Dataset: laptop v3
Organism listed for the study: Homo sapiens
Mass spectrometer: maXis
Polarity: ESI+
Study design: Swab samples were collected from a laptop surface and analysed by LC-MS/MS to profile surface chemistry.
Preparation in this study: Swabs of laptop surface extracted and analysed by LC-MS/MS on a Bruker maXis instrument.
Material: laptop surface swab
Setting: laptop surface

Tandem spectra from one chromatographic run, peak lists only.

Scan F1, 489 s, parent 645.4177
strong (>30%): 611.423 611.925 612.428
medium (5-30%): 612.930 642.460 643.455
weak (<5%): 347.219 443.309 610.916 641.449

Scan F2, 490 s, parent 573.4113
strong (>30%): 317.171 573.411
medium (5-30%): 315.158 318.176 319.177
weak (<5%): 571.430

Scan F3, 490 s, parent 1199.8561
strong (>30%): 1199.854
weak (<5%): 226.950 315.795 375.968 399.283 426.329 634.867 688.501 865.875 1197.836

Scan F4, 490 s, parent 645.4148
strong (>30%): 611.422 611.924
medium (5-30%): 612.425 612.930 643.459

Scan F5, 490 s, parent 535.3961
strong (>30%): 535.396
medium (5-30%): 97.099 144.822 147.116 172.851 195.099 276.167 469.320 532.678 533.377

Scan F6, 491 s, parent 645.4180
strong (>30%): 611.423 611.926 612.425
medium (5-30%): 612.925 613.442 643.464
weak (<5%): 611.516

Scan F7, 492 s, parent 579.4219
strong (>30%): 577.409 579.421
medium (5-30%): 162.104 260.243 301.139 369.337 437.367 441.300 555.339 576.434

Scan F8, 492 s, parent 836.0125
strong (>30%): 226.953 832.589 833.581 836.007
medium (5-30%): 362.940 498.884 552.372 566.881 769.587 790.539

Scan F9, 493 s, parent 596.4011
strong (>30%): 317.173 596.400
medium (5-30%): 115.114 173.151 185.131 231.193 318.178 573.397 573.888 593.439

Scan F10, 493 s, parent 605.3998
strong (>30%): 493.276 545.378 603.423 605.406
medium (5-30%): 161.058 179.071 226.082 226.950 319.150 602.434

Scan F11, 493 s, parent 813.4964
strong (>30%): 813.505
medium (5-30%): 226.947 365.135 517.362 517.393 810.550 810.632 811.027 811.578 811.684

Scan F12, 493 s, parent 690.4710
strong (>30%): 688.475 690.472
medium (5-30%): 226.953 353.190 379.244 405.230 545.422 651.432 687.144 687.484

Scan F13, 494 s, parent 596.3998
strong (>30%): 317.173 596.399
medium (5-30%): 214.159 315.163 318.175 429.290 573.405 593.396 593.429 594.445

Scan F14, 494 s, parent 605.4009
strong (>30%): 161.061 319.145 321.166 602.453 603.432 605.409
medium (5-30%): 129.986 225.077 251.119 433.246

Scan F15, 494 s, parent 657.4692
strong (>30%): 211.094 401.228 655.464 657.474
medium (5-30%): 233.079 279.123 361.207 399.209 411.366 469.364

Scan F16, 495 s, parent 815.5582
strong (>30%): 815.561
medium (5-30%): 226.951 573.415 813.503 813.544 813.552 813.596 813.994
weak (<5%): 365.128 473.385

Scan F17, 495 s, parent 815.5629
strong (>30%): 815.562
medium (5-30%): 63.089 216.946 419.196 733.543 745.539 811.541 813.514 813.592 814.031

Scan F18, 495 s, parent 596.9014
strong (>30%): 317.174 596.906
medium (5-30%): 226.953 227.961 315.156 318.175 531.424 593.457 594.426 595.398

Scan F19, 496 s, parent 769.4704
strong (>30%): 226.957 769.470
medium (5-30%): 362.932 430.913 485.287 765.552 766.504 767.507 767.809 767.866

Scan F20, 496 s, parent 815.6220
strong (>30%): 815.621
weak (<5%): 226.957 347.184 389.271 485.288 645.452 778.534 779.036 813.560 814.046

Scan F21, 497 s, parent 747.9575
strong (>30%): 744.517 745.521 747.959
medium (5-30%): 226.956 251.125 453.284 673.981 679.540 725.529 746.043

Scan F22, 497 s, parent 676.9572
strong (>30%): 640.444 640.945 641.450 674.468 676.956
medium (5-30%): 365.133 419.233 641.943 673.469 674.510

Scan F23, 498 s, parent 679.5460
strong (>30%): 401.224 676.458 676.950 677.463
medium (5-30%): 365.132 393.223 505.336 520.309 602.423 677.961

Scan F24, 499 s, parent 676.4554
strong (>30%): 640.443 640.945 641.444 673.465 673.513 676.456
medium (5-30%): 641.950 654.084 674.476 674.516

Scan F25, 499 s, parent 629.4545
strong (>30%): 173.153 185.135 345.202 371.242 627.456
medium (5-30%): 115.112 317.171 427.301 429.294 625.936

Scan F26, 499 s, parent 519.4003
strong (>30%): 233.115 235.128 519.394
medium (5-30%): 123.155 170.210 234.119 236.136 385.287 517.374 517.420

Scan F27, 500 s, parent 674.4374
strong (>30%): 640.442 640.945
medium (5-30%): 417.225 639.450 641.444 641.948 671.454
weak (<5%): 642.452 671.503 672.494

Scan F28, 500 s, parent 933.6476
strong (>30%): 933.642
medium (5-30%): 226.951 233.114 319.179 334.176 431.341 495.287 929.710 930.644 931.659

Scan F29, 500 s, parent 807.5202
strong (>30%): 226.956 804.581 805.594 807.523
medium (5-30%): 265.957 437.217 483.272 520.291 773.560 803.577

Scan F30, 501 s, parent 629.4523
strong (>30%): 115.112 173.154 185.132 214.154 369.267 371.230 627.454
medium (5-30%): 345.206 429.278 626.428
